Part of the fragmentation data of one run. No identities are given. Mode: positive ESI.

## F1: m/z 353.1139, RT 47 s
175.025 5
191.057 11
209.066 6
219.054 29
237.062 28
238.060 5
254.003 8
254.887 8
263.085 16
264.082 4
281.090 9
296.859 7
307.112 100
308.124 15
322.897 5
330.397 6
333.883 6
353.112 21

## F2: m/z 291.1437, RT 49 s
157.084 41
158.081 1
170.084 1
175.095 1
207.030 1
221.960 1
224.891 2
247.099 1
266.911 1
274.902 1
289.124 1
291.141 100

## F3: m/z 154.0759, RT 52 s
105.037 58
109.100 57
117.093 40
117.937 82
119.036 14
125.048 74
129.029 57
132.042 100
134.056 69
143.985 71
144.027 74

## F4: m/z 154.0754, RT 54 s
96.035 14
105.037 14
116.048 3
118.094 15
132.045 24
135.949 23
154.077 100

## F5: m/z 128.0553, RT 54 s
74.978 32
99.004 39
105.037 45
105.059 5
114.043 100
114.128 5
116.009 33
123.047 42

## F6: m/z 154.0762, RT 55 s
102.031 7
108.047 23
110.071 19
114.046 25
123.051 20
125.001 17
125.048 14
128.041 28
134.988 21
154.074 100

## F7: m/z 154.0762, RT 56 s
95.086 16
99.010 10
107.997 13
119.002 27
125.002 20
125.094 10
135.022 14
136.081 10
136.098 12
143.010 3
147.039 13
151.028 9
154.078 100

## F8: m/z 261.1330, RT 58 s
133.015 6
137.053 10
157.082 10
157.137 6
170.964 10
171.031 9
207.059 6
219.055 10
219.972 9
236.973 7
237.060 9
239.073 7
239.096 4
244.937 7
251.974 8
261.132 100

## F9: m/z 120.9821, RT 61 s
79.017 21
84.960 100
99.015 22
102.971 69
120.980 46

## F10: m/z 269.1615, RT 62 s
90.064 27
99.078 49
101.058 45
135.099 50
142.133 20
157.082 34
158.092 22
167.024 23
196.140 36
207.138 21
209.070 23
227.040 35
229.042 22
234.959 20
239.939 25
241.061 22
252.960 35
269.160 100

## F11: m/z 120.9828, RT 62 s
84.959 69
102.971 100
103.974 23

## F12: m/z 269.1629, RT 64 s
102.066 22
109.076 36
145.087 30
196.913 31
209.072 18
222.047 36
234.945 33
242.201 26
250.935 11
251.187 38
269.165 100

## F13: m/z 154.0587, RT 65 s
105.039 33
125.004 19
149.014 4
154.058 100

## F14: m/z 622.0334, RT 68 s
157.082 7
226.911 6
243.939 6
245.947 9
287.949 7
311.951 11
316.953 11
329.949 6
331.957 11
351.973 9
368.828 7
393.973 5
476.001 7
477.988 18
542.793 8
548.171 8
584.925 8
622.033 100

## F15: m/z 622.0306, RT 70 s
191.955 15
221.937 21
274.933 15
303.357 13
331.958 23
352.836 12
352.949 12
391.977 12
394.978 12
395.967 11
449.864 14
486.893 15
500.827 13
540.039 11
542.008 11
566.937 11
581.044 12
622.031 100

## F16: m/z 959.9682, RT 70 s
157.085 28
294.910 27
498.492 30
649.253 27
655.578 7
692.738 25
751.055 21
780.692 28
950.466 30
957.862 25
957.994 69
958.032 68
959.980 100

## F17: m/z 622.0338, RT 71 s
248.921 7
270.979 8
329.962 11
352.938 7
374.895 7
381.384 11
414.866 6
460.420 14
466.966 8
476.004 6
479.993 8
492.998 10
540.009 19
558.012 8
558.230 6
564.938 10
603.960 10
622.036 100

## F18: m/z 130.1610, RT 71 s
116.010 3
125.008 5
130.160 100

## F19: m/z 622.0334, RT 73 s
190.971 7
227.925 6
229.933 6
273.940 9
353.009 6
389.853 6
392.971 5
393.972 6
395.959 5
405.246 6
413.973 8
415.955 5
419.865 5
455.992 13
504.791 7
513.815 7
540.005 10
622.029 100

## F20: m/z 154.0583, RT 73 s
105.033 19
125.003 37
134.971 17
151.026 16
154.058 100

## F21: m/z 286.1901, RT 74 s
106.084 20
107.069 5
149.137 20
151.095 13
189.113 11
190.975 10
209.072 9
223.135 19
227.149 15
251.236 14
256.992 8
259.040 13
266.948 12
269.160 100
269.285 22
270.178 5

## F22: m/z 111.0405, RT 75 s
79.019 89
88.024 68
92.986 64
97.031 100
97.048 25
99.016 73

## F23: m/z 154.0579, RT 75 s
105.039 13
106.995 15
108.044 10
113.963 12
125.004 20
132.050 17
133.979 18
137.028 12
139.016 13
154.058 100

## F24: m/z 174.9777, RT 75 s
125.007 57
128.957 33
151.012 21
156.963 100
158.001 51

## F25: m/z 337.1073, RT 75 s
205.097 4
254.879 24
281.001 19
290.900 14
298.946 22
299.186 15
321.084 19
337.108 100

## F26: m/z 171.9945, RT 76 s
88.891 86
95.048 100
112.046 64
124.969 43
133.982 43
142.985 77
149.947 64
163.963 87

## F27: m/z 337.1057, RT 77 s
188.067 25
246.873 29
258.896 12
269.850 12
272.886 16
278.892 21
286.917 23
310.931 26
314.924 15
320.266 16
328.929 14
329.195 14
335.180 10
335.259 14
337.109 100

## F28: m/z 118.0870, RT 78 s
114.045 6
118.087 100

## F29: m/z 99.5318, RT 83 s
97.028 64
99.532 100

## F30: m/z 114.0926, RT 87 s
114.091 100

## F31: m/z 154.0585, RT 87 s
84.959 13
113.965 12
121.030 19
132.046 21
136.019 11
141.046 39
154.056 100

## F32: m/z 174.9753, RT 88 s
140.961 39
152.994 37
154.062 100
156.962 55
158.006 78

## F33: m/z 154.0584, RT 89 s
106.992 10
108.080 14
124.998 7
132.046 18
137.063 14
141.049 17
154.057 100

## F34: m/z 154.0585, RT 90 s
106.989 20
112.989 12
113.959 19
125.007 16
134.988 12
154.058 100

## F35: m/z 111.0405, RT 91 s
79.017 100
87.003 55
88.023 72
91.047 19
97.970 64
100.027 80

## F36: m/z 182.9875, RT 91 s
77.044 25
113.965 14
124.953 24
141.960 31
159.969 100
163.995 22
165.094 29
177.987 38

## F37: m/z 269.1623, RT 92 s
89.064 34
89.077 29
101.060 61
133.087 26
145.087 100
163.101 28
207.119 37
216.953 31
229.028 26
229.067 6
234.958 18
236.118 28
249.943 38
250.152 31
251.100 34
251.153 23
253.169 24
257.033 28

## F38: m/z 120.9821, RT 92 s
84.960 100
102.973 16
120.985 31

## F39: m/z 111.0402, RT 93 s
79.017 4
88.023 100
91.025 63
97.030 71
99.010 39
100.028 42

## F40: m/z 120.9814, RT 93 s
84.959 86
88.022 19
97.006 20
102.971 35
118.035 21
120.982 100

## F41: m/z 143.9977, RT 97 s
83.020 100
84.959 85
94.018 84
117.015 62
120.978 12
125.976 33
125.998 88
126.996 53
133.068 31

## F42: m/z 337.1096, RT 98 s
246.081 68
258.906 86
272.892 100
284.876 59
295.969 84
307.147 48
308.907 91
309.178 54
317.868 59
335.096 99
335.270 60

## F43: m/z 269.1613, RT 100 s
133.015 11
133.086 31
145.082 30
146.089 17
151.097 11
157.089 32
181.109 17
215.917 18
234.950 75
239.157 39
250.940 13
250.966 32
252.972 43
269.163 100

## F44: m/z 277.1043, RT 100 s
157.088 34
215.045 21
218.969 14
234.955 44
243.023 34
248.938 16
257.250 15
258.924 17
258.972 26
266.957 37
267.275 22
269.946 8
277.107 100

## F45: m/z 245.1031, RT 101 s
135.112 9
210.117 20
218.050 11
227.100 25
245.103 100

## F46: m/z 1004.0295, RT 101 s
84.910 7
88.115 20
377.878 3
603.954 19
705.366 14
717.920 9
726.168 12
731.191 12
878.695 23
897.101 10
928.098 10
943.984 100
945.023 53
946.016 8
950.859 6

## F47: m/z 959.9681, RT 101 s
275.044 7
438.789 4
451.487 11
496.871 2
545.843 6
638.722 5
693.929 5
749.381 4
764.646 5
782.323 11
797.328 3
858.727 2
867.654 3
871.632 7
876.600 5
948.927 3
957.980 7
959.976 100

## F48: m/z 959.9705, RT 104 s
299.918 10
374.991 16
425.470 13
453.956 13
456.787 8
523.755 8
601.945 10
644.277 12
741.338 5
752.752 5
789.987 6
791.688 11
825.969 4
827.584 6
901.999 11
949.969 11
957.981 21
959.968 100

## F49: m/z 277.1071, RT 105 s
160.036 3
202.982 18
212.920 12
219.055 11
232.939 9
233.136 7
234.954 25
251.082 11
257.986 10
277.107 100

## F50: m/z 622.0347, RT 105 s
206.974 11
247.933 6
248.980 14
288.943 5
289.940 9
329.981 4
411.985 6
413.988 5
442.380 7
453.838 8
457.977 5
477.816 7
480.770 7
496.544 9
532.418 6
540.008 6
564.746 7
622.028 100

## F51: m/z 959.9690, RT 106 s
371.228 6
408.416 29
504.882 40
606.199 19
695.730 23
713.957 8
720.334 34
772.187 19
788.904 32
809.988 23
836.676 17
941.198 19
957.282 10
958.008 19
959.967 100

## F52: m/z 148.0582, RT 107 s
117.036 3
120.960 13
124.999 14
130.003 12
139.053 100

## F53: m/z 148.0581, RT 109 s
84.960 29
113.998 34
139.055 100

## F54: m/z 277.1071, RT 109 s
158.970 12
200.926 11
212.944 11
214.922 10
230.929 2
234.952 22
235.949 7
248.943 11
251.074 9
252.962 9
275.094 10
275.158 10
277.105 100

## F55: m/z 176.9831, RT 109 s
152.995 100
159.977 85

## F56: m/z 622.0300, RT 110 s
226.973 9
265.956 12
287.964 14
289.941 17
309.952 9
347.963 12
349.965 12
428.285 9
433.302 10
466.409 12
475.992 11
510.346 10
531.863 10
573.195 11
585.224 10
601.230 18
602.790 8
622.030 100

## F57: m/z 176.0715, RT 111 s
89.061 7
116.977 6
125.005 7
132.045 12
133.975 6
140.964 6
141.047 7
141.952 6
142.994 7
145.051 12
154.060 11
156.964 16
158.000 5
158.970 6
166.950 6
176.071 100

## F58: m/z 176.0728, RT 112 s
116.981 4
128.042 8
132.035 7
133.979 5
154.057 6
158.003 13
158.920 2
160.138 1
161.008 5
167.061 5
176.071 100

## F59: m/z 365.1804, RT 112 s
281.210 4
311.186 5
363.284 3
365.180 100

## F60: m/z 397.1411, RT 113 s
158.090 2
159.065 3
175.027 2
193.069 3
201.040 3
207.047 2
208.060 2
219.056 4
261.060 2
263.081 10
264.092 4
281.090 3
307.107 11
308.122 4
351.132 100
352.139 17
353.141 4
387.888 3

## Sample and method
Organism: Homo sapiens
Mass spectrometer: maXis
Preparation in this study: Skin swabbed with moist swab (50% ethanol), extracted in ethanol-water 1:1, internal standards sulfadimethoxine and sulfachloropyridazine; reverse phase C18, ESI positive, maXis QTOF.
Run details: method: C18 reverse phase, ESI positive, maXis; clinical group: healthy; material: facial skin swab; extract: ethanol-water 1:1
Title: Shiseido skin samples
Keywords: skin, beauty products
Repository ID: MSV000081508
